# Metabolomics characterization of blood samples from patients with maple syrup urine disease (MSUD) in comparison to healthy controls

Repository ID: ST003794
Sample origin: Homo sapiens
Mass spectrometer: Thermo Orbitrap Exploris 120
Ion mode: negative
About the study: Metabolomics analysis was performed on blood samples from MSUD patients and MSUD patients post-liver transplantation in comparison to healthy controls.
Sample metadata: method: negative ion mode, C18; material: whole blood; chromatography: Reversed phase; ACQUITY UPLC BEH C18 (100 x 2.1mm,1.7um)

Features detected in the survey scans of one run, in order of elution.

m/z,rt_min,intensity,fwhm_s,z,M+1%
159.8592,1.61,4.7e5,18,-,-
170.8325,1.61,4.7e5,24,-,-
341.0267,1.62,7.9e5,8,-,-
295.0934,1.62,5.6e5,7,-,-
130.0864,1.62,2.4e6,6,-,-
80.9738,1.63,2.1e6,1,-,-
281.1166,1.64,3.4e5,8,-,-
265.0229,1.64,3.1e5,7,-,-
283.0827,1.65,4.2e5,9,-,-
331.9414,1.65,3.1e5,6,-,-
273.0547,1.65,5.4e5,7,1,19
96.9509,1.65,3.8e5,7,-,-
80.9738,1.66,2.2e6,4,-,-
170.1056,1.66,1.5e6,8,-,-
263.0258,1.66,3.1e5,8,-,-
294.9755,1.67,2.9e5,6,-,-
89.0382,1.68,8.0e5,2,-,-
253.0643,1.68,4.1e5,8,-,-
237.0902,1.68,1.7e6,9,1,12
229.0584,1.68,3.6e5,9,-,-
117.0547,1.69,5.4e5,9,-,-
360.0868,1.69,3.6e5,9,-,-
130.0865,1.69,2.1e6,2,-,-
227.0613,1.69,1.2e6,8,-,-
168.0961,1.70,3.6e5,8,-,-
130.0864,1.70,2.3e6,6,-,-
152.0757,1.70,4.8e5,7,-,-
115.9197,1.71,9.5e5,38,-,-
259.9915,1.72,3.8e5,16,-,-
268.0232,1.72,9.2e5,12,-,-
96.9210,1.72,6.9e5,11,-,-
115.0198,1.72,5.1e5,14,-,-
176.0380,1.73,3.2e5,9,-,-
191.0820,1.73,3.1e5,12,-,-
80.9738,1.73,1.8e6,3,-,-
222.0299,1.74,2.4e6,9,1,11
128.0343,1.74,1.7e6,24,-,-
147.0443,1.74,1.1e6,9,1,11
102.9557,1.74,3.8e6,9,-,-
278.0519,1.74,8.4e5,12,-,-
257.9943,1.74,4.9e5,13,-,-
336.0105,1.74,3.2e5,7,-,-
249.0491,1.75,4.0e5,8,-,-
128.9586,1.76,1.3e6,2,-,-
333.0938,1.76,3.5e5,10,-,-
276.0852,1.76,7.2e5,8,-,-
238.0039,1.76,5.5e5,10,-,-
387.0963,1.76,3.1e5,7,1,36
248.0329,1.76,9.6e5,9,1,15
351.1322,1.77,4.7e5,6,1,24
270.0204,1.77,3.9e5,11,-,-
164.9563,1.77,1.4e6,11,-,-
89.0201,1.77,2.9e5,4,-,-
89.0383,1.78,7.0e5,2,-,-
233.0621,1.78,4.7e5,8,-,-
300.0465,1.78,3.7e5,8,-,-
164.0329,1.78,3.2e5,4,-,-
284.0303,1.78,2.9e5,10,-,-
89.0396,1.79,5.7e5,1,-,-
89.0078,1.79,7.5e5,2,-,-
130.0864,1.80,2.1e6,1,-,-
136.0336,1.81,4.3e5,17,-,-
89.0384,1.81,7.2e5,3,-,-
171.0072,1.81,4.0e5,19,-,-
89.0264,1.81,3.0e5,2,-,-
130.0864,1.81,2.1e6,2,-,-
89.0084,1.82,6.5e5,1,-,-
289.9444,1.82,4.0e5,13,-,-
160.9347,1.82,5.7e5,21,-,-
121.0285,1.82,4.6e5,101,-,-
292.9425,1.82,3.3e5,7,-,-
146.9651,1.82,2.9e5,16,-,-
80.9738,1.83,1.9e6,4,-,-
324.9130,1.83,4.5e5,5,1,19
131.0452,1.84,1.1e6,2,-,-
96.9857,1.84,3.3e5,6,-,-
170.8325,1.85,4.4e5,5,-,-
104.0342,1.86,7.0e5,8,-,-
122.8931,1.86,4.3e5,3,-,-
130.0864,1.86,2.1e6,3,-,-
136.8907,1.87,5.1e5,10,-,-
80.9738,1.88,1.9e6,2,-,-
131.0452,1.88,1.2e6,2,-,-
158.9777,1.88,2.2e6,16,-,-
155.8646,1.88,7.2e5,14,-,-
153.8677,1.89,1.1e6,15,-,-
96.9515,1.89,3.3e5,1,-,-
131.0452,1.90,1.1e6,1,-,-
96.9868,1.90,3.6e5,2,-,-
80.9738,1.90,1.8e6,1,-,-
132.9453,1.90,1.1e6,9,-,-
94.9242,1.91,2.1e6,2,-,-
89.0079,1.91,7.8e5,6,-,-
96.9506,1.91,3.9e5,5,-,-
131.0452,1.92,1.1e6,5,1,8
132.0293,1.93,1.1e6,27,1,6
80.9738,1.94,2.0e6,2,-,-
130.0867,1.94,1.8e6,1,-,-
199.0064,1.94,2.9e5,17,-,-
132.9453,1.96,1.2e6,5,-,-
